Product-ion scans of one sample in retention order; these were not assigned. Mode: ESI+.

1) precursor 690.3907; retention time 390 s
86.0964; 19
184.0731; 100
313.2731; 4
507.3317; 12

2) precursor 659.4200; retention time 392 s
184.0731; 13
333.1732; 47
351.1840; 100
352.1888; 7
369.1955; 20

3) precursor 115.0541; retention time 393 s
57.9352; 10
72.9373; 18
73.9377; 6
74.9377; 100
90.9476; 7
92.9480; 34
115.0541; 49

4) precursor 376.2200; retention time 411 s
335.1886; 56
353.1998; 100
354.2039; 10
371.2107; 21

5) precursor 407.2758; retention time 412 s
67.0545; 4
184.0727; 17
245.9620; 4
282.0548; 5
333.1508; 22
407.2778; 100

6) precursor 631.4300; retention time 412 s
86.0963; 19
184.0732; 100
335.1889; 23
353.2000; 66
354.1986; 7
371.2108; 21
383.1183; 5
399.3041; 5
598.5649; 5

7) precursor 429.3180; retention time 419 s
62.9587; 2
84.9360; 2
86.0967; 3
109.0826; 2
184.0736; 12
205.0168; 3
429.3181; 100

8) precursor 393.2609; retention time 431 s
53.9130; 2
83.1023; 3
158.0555; 3
353.1773; 13
370.1833; 4
371.1887; 30
393.2607; 100

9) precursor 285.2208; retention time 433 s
57.0703; 14
67.0542; 6
71.0857; 11
81.0700; 9
117.0699; 9
129.0700; 37
131.0857; 15
145.1016; 9
157.1012; 12
169.1011; 8
183.1171; 16
197.1328; 12
201.1269; 9
233.8991; 15
267.2106; 15
285.2191; 100

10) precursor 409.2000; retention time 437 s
331.1359; 7
333.1508; 24
334.1717; 4
335.1664; 100
336.1694; 11
409.2019; 5

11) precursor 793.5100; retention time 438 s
184.0734; 34
269.1392; 5
319.1943; 100
319.2289; 5
320.1984; 6
337.2045; 99
393.2300; 38
439.2351; 5

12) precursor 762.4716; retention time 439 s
184.0737; 17
334.1592; 29
335.1664; 100
336.1713; 9
337.2741; 8

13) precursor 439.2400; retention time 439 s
319.1939; 100
320.1970; 7
337.2045; 79
338.2103; 6
393.2321; 12

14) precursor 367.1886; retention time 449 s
116.9718; 43
116.9839; 22
130.9998; 21
140.0004; 9
143.0000; 6
145.0156; 21
157.0156; 14
158.9952; 36
159.0312; 9
167.0367; 13
170.9948; 16
171.0316; 10
173.0105; 61
174.9899; 68
177.0056; 34
181.0524; 12
185.0104; 18
187.0262; 16
189.0055; 56
191.0208; 14
199.0264; 10
203.0211; 14
285.1355; 13
302.1500; 10
303.1461; 100
321.1572; 57
326.1617; 11
339.1672; 12

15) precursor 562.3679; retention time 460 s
55.9348; 75
71.9296; 32
72.9373; 44
89.9397; 10
90.9479; 55
108.9582; 7
113.9760; 9
128.9634; 9
131.9864; 10
151.9765; 27
154.0073; 6
170.0023; 8
183.0104; 9
237.0574; 10
238.0657; 10
251.0743; 22
252.0809; 12
255.0692; 11
256.0745; 30
269.0844; 26
270.0542; 9
270.0913; 7
306.1271; 43
308.1426; 100
309.1437; 13
326.1541; 7
355.4161; 6
413.9368; 7

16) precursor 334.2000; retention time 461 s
71.0860; 5
81.0702; 5
95.0857; 4
293.1783; 41
311.1889; 100
312.1909; 6
329.1997; 5

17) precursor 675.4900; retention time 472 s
88.9121; 4
88.9317; 4
184.0736; 20
319.1942; 97
320.1983; 6
321.2093; 44
333.8469; 5
337.2055; 100
338.2054; 6
339.2206; 73
395.2447; 18

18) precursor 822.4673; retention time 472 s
86.0964; 10
88.9975; 18
184.0734; 41
327.2266; 100
430.1740; 17

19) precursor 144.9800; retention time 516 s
62.9294; 21
103.9554; 13
121.9660; 100

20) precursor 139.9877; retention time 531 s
57.9352; 19
72.9373; 4
74.0966; 8
98.9612; 8
116.9718; 100
139.9877; 5

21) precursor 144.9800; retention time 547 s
62.9294; 20
103.9555; 12
121.9660; 100
144.9820; 4

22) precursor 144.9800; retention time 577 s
62.9294; 21
103.9554; 12
121.9660; 100
144.9818; 4

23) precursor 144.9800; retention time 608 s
62.9294; 19
103.9555; 10
121.9661; 100

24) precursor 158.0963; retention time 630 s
87.0782; 4
90.9766; 23
117.9597; 6
158.0964; 100

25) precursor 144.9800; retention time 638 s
62.9294; 18
103.9554; 11
121.9660; 100
144.9820; 5

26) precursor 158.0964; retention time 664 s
62.8969; 4
63.9015; 4
90.9766; 27
102.0912; 4
117.9597; 4
128.8596; 5
134.9096; 4
158.0962; 100

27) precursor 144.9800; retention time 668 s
62.9294; 22
103.9555; 13
121.9661; 100
144.9820; 5

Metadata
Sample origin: Mus musculus
Instrument: Q Exactive
Preparation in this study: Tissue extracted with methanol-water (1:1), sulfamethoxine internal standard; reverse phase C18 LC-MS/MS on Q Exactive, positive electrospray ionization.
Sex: female
Material: kidney
Extract: methanol-water (1:1)
Method: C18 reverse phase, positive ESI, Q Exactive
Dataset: ABX 3D Mouse Plates 17-21
MassIVE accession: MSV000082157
